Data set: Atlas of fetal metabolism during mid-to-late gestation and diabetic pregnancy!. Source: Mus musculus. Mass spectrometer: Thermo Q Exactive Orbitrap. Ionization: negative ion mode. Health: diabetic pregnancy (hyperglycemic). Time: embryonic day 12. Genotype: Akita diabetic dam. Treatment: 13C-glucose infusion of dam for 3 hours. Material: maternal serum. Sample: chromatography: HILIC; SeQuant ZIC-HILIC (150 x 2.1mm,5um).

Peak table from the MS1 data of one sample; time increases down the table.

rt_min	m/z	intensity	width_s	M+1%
9.15	133.029	3.5e5	10	-
9.15	132.995	2.8e5	26	18
9.15	510.992	2.8e5	36	14
9.15	132.973	2.7e5	19	18
9.15	133.018	2.3e5	19	-
9.15	358.983	1.8e5	23	-
9.15	238.976	1.6e5	16	-
9.15	133.017	1.4e5	19	-
9.15	172.024	1.1e5	19	-
9.15	412.868	1.1e5	26	-
9.15	534.802	1.0e5	29	-
9.15	182.995	9.8e4	26	-
9.15	132.991	8.7e4	13	-
9.15	277.032	8.6e4	29	-
9.15	134.032	8.5e4	16	-
9.15	163.023	8.2e4	26	-
9.15	504.009	6.8e4	36	-
9.15	146.044	6.1e4	23	-
9.15	133.005	5.1e4	23	-
9.15	133.001	5.0e4	16	-
9.15	234.000	4.1e4	16	-
9.15	356.998	4.0e4	23	-
9.15	237.979	3.7e4	13	-
9.15	572.786	3.5e4	26	-
9.15	180.951	3.5e4	42	-
9.15	728.790	2.9e4	26	-
9.15	182.946	2.8e4	29	-
9.15	190.004	2.6e4	16	-
9.15	182.979	2.6e4	29	-
9.15	205.158	2.3e4	74	-
9.15	100.039	2.0e4	52	-
9.20	314.904	4.6e5	39	-
9.20	133.030	4.5e5	10	-
9.20	133.053	3.1e5	16	-
9.20	133.008	2.8e5	13	17
9.20	133.007	2.5e5	16	-
9.20	132.971	1.9e5	23	-
9.20	71.012	1.7e5	19	-
9.20	704.957	1.2e5	32	23
9.20	133.003	1.1e5	16	-
9.20	118.012	1.1e5	19	-
9.20	132.992	1.0e5	13	-
9.20	259.021	8.1e4	29	29
9.20	133.033	7.7e4	16	-
9.20	295.004	6.5e4	59	-
9.20	275.021	6.3e4	13	-
9.20	272.946	4.8e4	23	-
9.20	458.851	4.6e4	29	-
9.20	72.991	3.5e4	16	-
9.20	137.023	3.2e4	39	-
9.20	336.952	2.9e4	13	-
9.20	628.928	2.5e4	26	-
9.20	261.149	1.9e4	42	-
9.20	256.909	1.8e4	16	-
9.26	132.997	3.4e5	13	15
9.26	133.019	2.1e5	16	-
9.26	606.981	1.9e5	39	27
9.26	133.054	1.9e5	19	-
9.26	505.986	1.4e5	19	-
9.26	530.951	9.0e4	39	-
9.26	133.020	8.2e4	16	-
9.26	252.972	5.3e4	13	-
9.26	726.939	4.7e4	22	-
9.26	330.878	4.2e4	35	-
9.26	644.939	1.8e4	16	-
9.31	509.004	2.5e5	29	25
9.31	182.971	9.1e4	81	-
9.31	198.916	8.5e4	42	-
9.31	628.963	8.5e4	19	-
9.31	434.862	6.7e4	22	-
9.31	454.836	6.6e4	26	-
9.31	413.015	6.3e4	42	-
9.31	236.987	4.8e4	19	-
9.31	356.860	4.8e4	22	-
9.31	232.901	4.0e4	42	-
9.31	129.999	3.1e4	42	-
9.31	570.959	3.0e4	19	-
9.31	224.082	3.0e4	78	-
9.31	630.950	2.9e4	29	-
9.31	114.988	2.4e4	16	-
9.31	276.970	2.1e4	22	-
9.31	185.080	1.8e4	45	-
9.36	216.927	3.5e5	42	-
9.36	530.986	1.1e5	19	22
9.36	336.886	6.2e4	19	-
9.36	314.879	4.6e4	19	-
9.36	135.009	4.2e4	22	-
9.36	439.094	3.6e4	13	-
9.36	272.923	3.4e4	39	-
9.36	532.974	3.0e4	22	-
9.36	280.908	2.2e4	13	-
9.36	546.962	1.9e4	16	-
9.41	174.945	3.0e5	45	-
9.41	307.150	2.5e5	19	29
9.41	261.072	1.6e5	16	-
9.41	433.009	1.3e5	16	23
9.41	304.990	1.2e5	19	-
9.41	346.992	1.2e5	25	-
9.41	432.975	1.1e5	29	-
9.41	359.048	7.9e4	16	-
9.41	136.960	7.0e4	45	-
9.41	328.936	5.2e4	13	-
9.41	158.942	5.0e4	16	-
9.41	310.160	5.0e4	16	-
9.41	184.932	4.3e4	52	-
9.41	299.154	3.9e4	29	-
9.41	172.957	3.6e4	13	-
9.41	405.126	3.6e4	16	-
9.41	358.885	3.2e4	13	-
9.41	105.018	2.9e4	81	-
9.41	434.997	2.6e4	16	-
9.41	823.065	2.3e4	16	-
9.41	114.956	1.8e4	81	-
9.47	139.042	2.2e5	19	-
9.47	213.033	1.4e5	16	-
9.47	210.023	1.3e5	16	20
9.47	258.977	1.3e5	16	-
9.47	335.033	1.2e5	13	-
9.47	415.035	1.1e5	9	-
9.47	313.170	1.1e5	16	-
9.47	346.946	1.0e5	13	-
9.47	182.955	9.2e4	49	-
9.47	182.956	8.7e4	22	-
9.47	335.156	8.1e4	16	-
9.47	293.134	6.7e4	22	-
9.47	341.175	3.9e4	13	-
9.47	312.991	3.9e4	16	-
9.47	184.951	3.5e4	77	-
9.47	94.991	2.9e4	22	-
9.47	294.137	2.7e4	16	-
9.47	369.004	2.5e4	22	-
9.47	157.522	1.7e4	16	-
9.52	431.014	3.2e5	16	-
9.52	449.025	2.4e5	13	-
9.52	138.038	1.2e5	19	-
9.52	152.985	8.2e4	13	-
9.52	128.984	6.1e4	13	-
9.52	134.987	5.6e4	13	-
9.52	551.065	4.7e4	13	-
9.52	143.070	3.1e4	87	-
9.52	157.085	2.8e4	68	-
9.57	499.104	4.0e5	16	-
9.57	449.150	1.6e5	12	-
9.57	305.098	1.4e5	13	-
9.63	351.013	3.1e5	21	-
9.63	352.013	2.9e5	12	-
9.67	605.138	3.9e5	21	39
9.67	101.548	1.8e5	18	-
9.67	626.092	1.5e5	16	-
9.73	157.096	5.0e5	21	-
9.73	159.112	4.4e5	21	-
9.73	245.077	3.9e5	21	-
9.73	123.005	3.5e5	18	-
9.73	123.057	3.4e5	24	-
9.73	347.999	3.2e5	38	-
9.73	217.082	3.1e5	18	-
9.73	87.030	2.8e5	15	-
9.73	98.023	2.5e5	21	-
9.73	233.076	1.9e5	24	-
9.73	173.495	1.8e5	25	-
9.73	497.042	1.6e5	28	-
9.73	636.082	1.5e5	28	-
9.73	72.896	1.4e5	21	-
9.73	182.897	1.2e5	54	-
9.78	157.060	5.4e5	18	-
9.78	185.055	4.1e5	18	-
9.78	429.967	3.9e5	38	-
9.78	129.065	3.7e5	18	-
9.78	75.007	3.6e5	31	-
9.78	145.060	3.5e5	24	-
9.78	102.018	3.3e5	21	-
9.78	201.050	3.3e5	18	-
9.78	913.205	3.2e5	24	59
9.78	145.047	2.9e5	24	-
9.78	84.008	2.8e5	374	-
9.78	73.021	2.8e5	24	-
9.78	141.065	2.6e5	18	-
9.78	228.074	2.3e5	25	-
9.78	583.546	2.2e5	21	-
9.78	132.047	2.1e5	21	-
9.78	171.076	2.1e5	21	-
9.78	243.506	2.0e5	28	-
9.78	182.935	1.4e5	53	-
9.78	898.239	1.4e5	34	-
9.82	145.029	5.2e5	18	-
9.82	145.024	4.0e5	12	-
9.82	159.076	2.7e5	18	-
9.82	247.055	2.7e5	18	-
9.82	91.242	2.6e5	12	-
9.82	123.079	2.1e5	15	-
9.82	582.797	2.1e5	21	-
9.82	123.024	1.7e5	21	-
9.82	145.794	1.2e5	25	-
9.87	291.003	4.1e5	18	-
9.87	428.967	2.5e5	38	-
9.87	477.073	1.9e5	22	-
9.87	182.987	1.2e5	53	-
9.93	523.085	5.2e5	25	-
9.93	92.033	1.1e5	398	-
10.03	897.241	3.4e5	38	-
